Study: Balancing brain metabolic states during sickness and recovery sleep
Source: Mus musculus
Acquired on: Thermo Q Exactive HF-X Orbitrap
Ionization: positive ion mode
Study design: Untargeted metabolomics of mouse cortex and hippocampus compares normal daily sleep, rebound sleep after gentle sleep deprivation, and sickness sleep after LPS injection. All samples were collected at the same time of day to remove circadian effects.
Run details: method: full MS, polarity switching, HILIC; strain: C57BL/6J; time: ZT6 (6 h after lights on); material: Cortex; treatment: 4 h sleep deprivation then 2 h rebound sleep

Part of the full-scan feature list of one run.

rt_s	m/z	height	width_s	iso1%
109	124.0868	3.1e7	9	4
109	128.1069	2.5e7	6	6
109	247.1662	1.5e7	4	-
109	114.0912	1.1e7	50	-
109	132.1018	9.8e6	4	-
109	172.1330	7.7e6	11	-
109	195.1224	5.9e6	4	-
109	344.2790	5.9e6	4	-
110	181.0259	3.8e7	43	5
110	125.0708	2.7e7	4	-
110	214.0905	6.5e6	4	-
111	171.1126	3.1e7	10	8
111	190.1072	3.0e7	6	8
112	104.0705	3.1e7	7	-
112	194.0844	2.1e7	12	7
112	118.0861	1.4e7	17	5
115	212.0949	1.8e8	15	8
116	104.0705	3.0e7	13	5
123	123.0551	2.7e7	15	-
125	285.2976	3.4e7	19	-
126	149.0233	6.2e6	39	-
127	118.0862	7.0e6	40	-
127	119.0854	6.5e6	25	-
133	144.9821	6.5e6	21	4
137	198.0525	1.5e7	36	-
139	123.0552	4.6e7	6	-
147	246.2062	1.1e7	10	-
152	124.0869	7.8e6	8	-
158	192.1594	2.4e7	15	-
158	98.0712	6.7e6	6	-
160	123.0552	5.2e7	12	-
161	203.1833	1.9e7	10	-
161	246.2061	1.7e7	11	-
163	114.0913	1.0e7	28	-
164	83.0603	1.3e7	7	5
164	98.0712	1.1e7	15	4
165	112.0869	9.3e6	11	4
172	123.0552	7.6e7	7	6
173	246.2061	2.5e7	15	-
174	128.1069	2.4e7	19	6
174	248.2217	1.9e7	8	11
174	102.0913	1.7e7	9	-
174	239.1388	1.4e7	8	14
174	524.3705	5.8e6	13	27
175	522.3547	9.9e6	8	25
176	202.1799	4.3e9	4	12
176	123.0552	5.3e8	8	10
176	124.0868	1.0e8	6	6
176	102.0913	8.1e7	3	6
176	496.3390	6.5e7	4	24
176	203.1775	1.9e7	4	5
176	84.0807	1.0e7	4	-
176	372.3103	7.0e6	4	28
177	266.1512	6.9e7	4	11
177	125.0708	2.2e7	4	6
177	247.1663	1.2e7	6	19
177	298.0964	6.2e6	3	-
179	153.0658	8.1e6	4	-
181	220.1179	3.5e7	4	-
181	118.0862	1.1e7	34	6
181	128.1069	1.0e7	30	-
184	104.0705	9.3e6	22	-
190	220.1178	5.7e7	17	10
210	104.0705	8.9e6	7	-
213	104.0705	8.4e6	7	-
218	114.0913	8.8e6	8	-
219	268.1037	9.5e6	6	-
224	104.0705	9.0e6	8	-
225	128.1069	9.8e6	25	-
226	124.0869	1.1e7	16	-
226	114.0914	8.8e6	6	-
230	136.0618	1.2e7	8	-
237	136.0617	4.6e7	8	-
238	141.0658	1.1e7	15	6
238	128.1069	9.9e6	10	-
238	114.0913	9.6e6	7	-
242	136.0617	9.3e7	10	-
242	128.1069	1.1e7	17	-
242	124.0869	1.1e7	14	-
243	268.1037	5.0e8	17	11
243	479.1913	7.4e6	17	18
243	269.1015	7.3e6	16	8
245	114.0661	5.9e6	4	-
246	136.0617	1.1e8	12	0
247	212.0950	6.2e7	114	-
248	124.0869	1.1e7	8	-
252	114.0661	2.2e7	6	-
253	104.0705	6.7e6	15	-
255	114.0662	3.7e7	3	-
257	136.0618	3.4e7	9	-
257	124.0869	1.1e7	8	-
257	128.1070	1.0e7	8	-
257	114.0912	9.7e6	15	-
260	114.0662	6.1e7	14	4
260	317.0992	7.7e6	15	10
261	137.0808	1.1e7	3	-
266	104.0705	9.3e6	14	-
266	101.0597	6.7e6	7	-
266	119.0703	6.6e6	6	-
267	128.1069	1.0e7	28	-
269	83.0491	6.1e6	7	-
270	137.0808	6.3e7	11	-
270	114.0913	9.3e6	15	-
271	101.0597	1.7e7	5	-
271	124.0869	1.0e7	10	-
272	154.1073	2.8e7	7	-
272	71.0491	5.8e6	8	-
274	119.0703	2.3e7	13	-
274	83.0491	1.1e7	7	6
276	281.1400	2.7e7	21	10
276	101.0597	2.3e7	8	5
276	104.0706	1.3e7	15	5
276	298.1665	7.6e6	20	-
276	280.1436	6.4e6	21	-
279	137.0808	1.5e8	13	6
279	154.1073	4.0e7	8	5
279	119.0702	2.5e7	9	5
279	83.0491	1.3e7	6	-
279	124.0869	9.8e6	4	-
279	71.0491	7.9e6	17	4
283	101.0597	2.5e7	13	-
283	114.0913	9.7e6	7	-
284	124.0869	1.0e7	7	-
289	114.0914	9.0e6	9	-
291	124.0869	9.6e6	11	-
293	121.0719	3.2e7	7	-
299	121.0720	5.4e7	9	2
300	102.0662	5.8e6	14	3
301	124.0870	8.6e6	11	-
304	176.1134	3.4e7	6	-
304	137.0458	2.9e7	8	-
304	114.0913	9.2e6	10	-
306	128.1069	1.0e7	23	-
307	114.0914	9.4e6	11	-
308	137.0458	3.6e7	12	-
311	129.1046	3.5e7	12	-
313	166.0863	5.8e7	18	10
313	120.0808	2.5e7	5	8
313	149.0233	7.1e6	135	-
314	176.1135	9.3e7	17	-
314	129.1046	3.8e7	11	-
314	175.1102	7.2e6	11	-
315	120.0808	2.4e7	5	8
315	114.0914	9.5e6	12	-
318	124.0869	1.1e7	23	-
318	194.0846	5.7e6	18	-
321	128.1070	1.0e7	25	-
322	104.0706	1.0e7	10	-
323	149.0233	6.6e6	16	-
324	204.1230	5.9e6	8	-
330	129.1046	6.5e6	9	-
335	124.0870	9.1e6	6	-
335	128.1070	8.1e6	6	-
335	189.0870	6.1e6	24	-
338	118.0862	1.1e7	15	-
339	104.0706	1.4e7	18	-
340	204.1230	3.5e7	9	9
340	98.0713	6.5e6	5	-
342	104.0705	1.3e7	7	-
342	114.0914	9.2e6	6	-
343	118.0862	1.5e7	5	-
344	132.1019	9.1e6	11	-
347	114.0914	1.0e7	6	-
349	132.1019	2.6e7	5	-
349	118.0862	2.5e7	3	-
349	114.0913	1.0e7	8	-
349	194.0845	6.8e6	9	-
350	139.1190	1.9e7	6	-
350	104.0705	1.6e7	12	-
350	128.1069	8.6e6	11	-
350	171.1128	7.6e6	48	-
352	204.1230	1.1e8	10	10
353	118.0862	4.9e7	5	-
353	86.0964	8.8e6	9	-
353	92.1102	5.8e6	6	-
355	114.0914	9.1e6	8	-
358	118.0862	7.7e7	3	5
358	128.1071	7.3e6	6	-
360	204.1230	2.4e8	8	10
360	132.1019	8.0e7	10	6
360	171.1127	8.8e6	8	-
361	118.0862	8.9e7	15	-
361	139.1190	6.8e7	7	0
361	92.1102	1.0e7	10	-
361	86.0964	1.0e7	11	5
361	194.0845	9.1e6	20	-
366	124.0869	8.2e6	6	-
369	104.0705	1.6e7	10	-
370	137.0458	2.7e7	5	-
370	114.0913	1.0e7	6	-
373	92.1102	9.4e6	9	-
373	124.0869	7.5e6	10	-
375	114.0913	9.9e6	12	-
375	149.0233	7.9e6	29	-
377	139.1190	6.8e7	8	-
377	269.0878	1.9e7	12	10
378	137.0458	7.0e7	9	-
378	86.0964	9.3e6	16	-
379	132.1019	4.4e7	14	6
380	139.1190	6.8e7	8	-
380	92.1102	1.5e7	10	-
383	150.0583	2.6e7	5	-
383	124.0869	6.8e6	6	-
388	104.0705	1.8e7	6	-
388	114.0913	9.8e6	6	-
390	150.0583	6.3e7	9	0
390	124.0869	6.9e6	18	-
391	194.0845	1.1e7	32	-
391	171.1127	1.0e7	11	-
391	133.0317	1.0e7	14	4
392	156.0720	1.1e8	15	0
392	138.0548	9.7e6	12	7
393	104.0705	1.8e7	6	-
393	138.0486	1.5e7	15	-
393	114.0913	1.0e7	11	-
394	150.0583	6.0e7	8	0
397	171.1127	9.2e6	7	-
397	118.0862	7.8e6	7	-
404	104.0705	1.8e7	14	-
409	112.0504	7.1e6	5	4
410	205.0971	2.3e7	10	11
410	244.0926	6.4e6	6	9
411	188.0705	2.0e7	10	12
411	114.0913	9.2e6	8	-
411	149.0233	8.0e6	43	-
412	112.0505	9.0e6	6	3
417	118.0862	1.2e7	16	-
420	118.0861	2.3e7	3	-
421	171.1127	9.0e6	20	-
423	124.0999	5.8e7	7	-
424	118.0861	8.1e7	12	6
424	77.0911	7.3e6	3	-
426	130.0862	1.1e7	5	-
426	171.1127	9.2e6	14	-
426	194.1021	7.2e6	9	6
428	124.1000	6.1e7	9	-
428	104.0705	2.0e7	17	-
428	72.0807	9.8e6	8	4
428	77.0911	9.1e6	6	-
429	212.0949	1.6e8	110	-
429	130.0862	1.5e7	10	5
429	194.0845	1.2e7	45	-
430	114.0913	9.7e6	14	-
430	116.0705	6.1e6	3	-
435	122.0843	5.0e7	5	-
437	122.0843	2.3e8	7	-
437	149.0233	6.9e6	8	10
438	116.0705	2.4e8	3	8
440	149.0233	7.6e6	5	-
440	121.0810	7.2e6	7	-
441	116.0705	3.7e8	9	6
441	104.0704	1.2e7	9	-
441	70.0651	1.2e7	11	4
443	122.0843	2.6e8	7	0
444	118.0861	1.1e7	6	-
445	114.0914	9.1e6	9	-
446	171.1127	7.8e6	11	-
450	104.0705	2.5e7	12	-
450	149.0233	7.4e6	19	-
454	162.1123	2.0e8	5	-
454	284.0986	8.9e6	6	10
454	171.1127	8.1e6	8	-
455	104.0705	2.9e7	15	-
455	152.0566	9.7e6	9	5
456	114.0913	9.6e6	10	-
460	145.0995	6.5e6	5	-
461	162.1123	6.0e8	11	0
461	163.1156	4.7e7	11	2
461	160.1332	1.4e7	5	-
463	104.0705	2.3e7	4	-
463	165.0544	8.8e6	7	12
463	138.0823	8.0e6	7	6
463	247.0574	7.0e6	10	6
464	192.1082	8.4e7	10	-
464	182.0811	6.2e7	10	11
464	184.0878	4.3e7	10	6
464	161.0921	3.0e7	9	14
464	145.0995	1.6e7	6	-
464	174.0847	1.3e7	8	-
464	167.0612	6.8e6	10	7
464	130.0675	6.8e6	9	-
465	146.1175	5.7e7	6	7
465	160.1332	2.9e7	10	7
465	114.0913	1.0e7	16	-
466	212.0949	2.3e8	17	8
466	116.0706	2.7e7	5	5
466	122.0843	1.8e7	5	-
466	194.0845	1.6e7	41	6
466	118.0862	1.5e7	11	-
466	171.1127	1.1e7	18	-
466	138.0824	7.8e6	7	-
466	149.0233	7.5e6	61	-
466	124.0869	6.8e6	19	-
467	145.0996	9.8e6	7	3
469	146.1175	5.5e7	7	7
471	104.0705	2.8e7	7	-
475	114.0913	9.6e6	21	-
478	104.0705	3.3e7	17	5
479	118.0862	1.1e7	32	-
479	205.0682	5.8e6	8	5
481	175.1077	1.9e7	10	7
483	122.0811	1.1e7	19	3
483	171.1127	8.3e6	16	-
483	116.0705	7.9e6	5	-
485	310.1128	2.3e7	10	12
485	274.0917	1.7e7	11	10
487	332.0946	9.2e6	11	11
487	292.1022	8.3e6	10	11
495	120.0654	1.1e7	3	-
495	171.1127	7.8e6	13	-
496	104.0705	3.2e7	5	-
497	102.0549	7.1e6	4	-
499	120.0654	1.2e8	4	6
502	212.0949	1.7e8	37	-
502	120.0654	1.6e8	7	5
502	102.0549	1.8e7	6	4
502	74.0599	7.5e6	4	3
503	258.1097	8.4e7	4	-
503	126.0218	7.5e7	4	-
506	194.0844	7.5e6	11	-
507	126.0218	4.8e8	4	-
507	170.0575	6.0e6	8	-
509	104.1069	3.4e7	4	-
512	126.0218	9.0e8	10	0
512	143.0484	3.9e7	8	2
512	127.0251	2.0e7	10	-
512	167.0484	1.5e7	11	5
512	258.1201	9.3e6	10	-
512	376.0505	6.9e6	10	-
514	251.0364	1.1e8	10	3
514	501.0651	8.6e6	11	8
514	127.0212	7.0e6	10	-
514	626.0796	6.5e6	13	22
515	258.1097	3.2e9	10	8
515	104.1069	6.9e7	8	5
515	362.0831	1.4e7	10	8
515	124.9999	9.4e6	10	-
515	126.0244	6.8e6	10	-
516	184.0732	2.7e7	10	7
516	262.1025	1.4e7	7	21
516	284.1060	1.2e7	10	7
516	446.1585	5.8e6	12	15
517	90.0549	1.3e7	3	-
517	126.0230	1.2e7	6	-
517	114.0913	8.6e6	18	-
517	259.1070	8.0e6	4	-
518	389.1789	7.3e6	7	-
519	133.0736	5.4e7	4	-
520	132.0884	3.9e7	4	-
520	132.0847	1.4e7	8	-
520	230.0955	7.6e6	8	-
521	90.0549	6.5e7	6	3
521	132.0647	4.2e7	6	-
521	132.0735	3.9e7	8	-
521	132.0725	2.8e7	9	-
521	114.0661	2.5e7	6	-
521	132.0675	9.6e6	11	-
524	133.0799	3.1e8	6	10
524	132.0889	4.9e7	7	6
524	132.0712	1.3e7	6	-
525	263.1458	1.6e8	9	7
525	132.0738	4.9e7	9	-
525	132.0639	4.9e7	11	6
525	132.0811	2.1e7	9	-
525	132.0704	1.3e7	12	-
526	133.0798	3.2e8	7	10
526	132.0795	6.0e7	10	12
527	133.0736	7.8e7	11	4
528	348.0698	1.3e8	12	10
528	132.0798	5.2e7	4	-
528	132.0650	4.0e7	7	-
529	132.0890	4.7e7	10	-
529	132.0818	1.3e7	11	-
530	90.0549	4.3e7	8	-
530	132.0899	1.5e7	6	-
530	132.0688	8.2e6	13	-
532	129.0658	9.2e7	7	5
532	130.0499	7.4e7	3	-
534	217.1292	8.1e6	8	9
536	308.0905	4.3e8	9	10
536	664.1152	6.2e7	9	22
536	332.5612	5.7e7	7	5
536	333.0630	1.0e7	8	30
536	123.0551	7.8e6	11	-
536	179.0483	7.3e6	9	-
536	542.0675	6.9e6	8	13
538	148.0601	6.6e7	3	-
538	130.0531	6.1e6	13	-
539	131.0531	5.7e7	11	11
539	147.0613	1.4e7	9	-
539	147.0900	1.3e7	7	6
539	147.0710	7.6e6	9	-
540	148.0794	1.4e8	8	11
540	147.0797	1.7e7	11	15
540	147.0624	1.7e7	6	-
540	293.1449	8.8e6	9	10
541	130.0498	1.1e9	11	0
541	84.0443	2.1e8	9	5
541	147.0789	2.5e7	8	10
541	101.0708	2.1e7	9	-
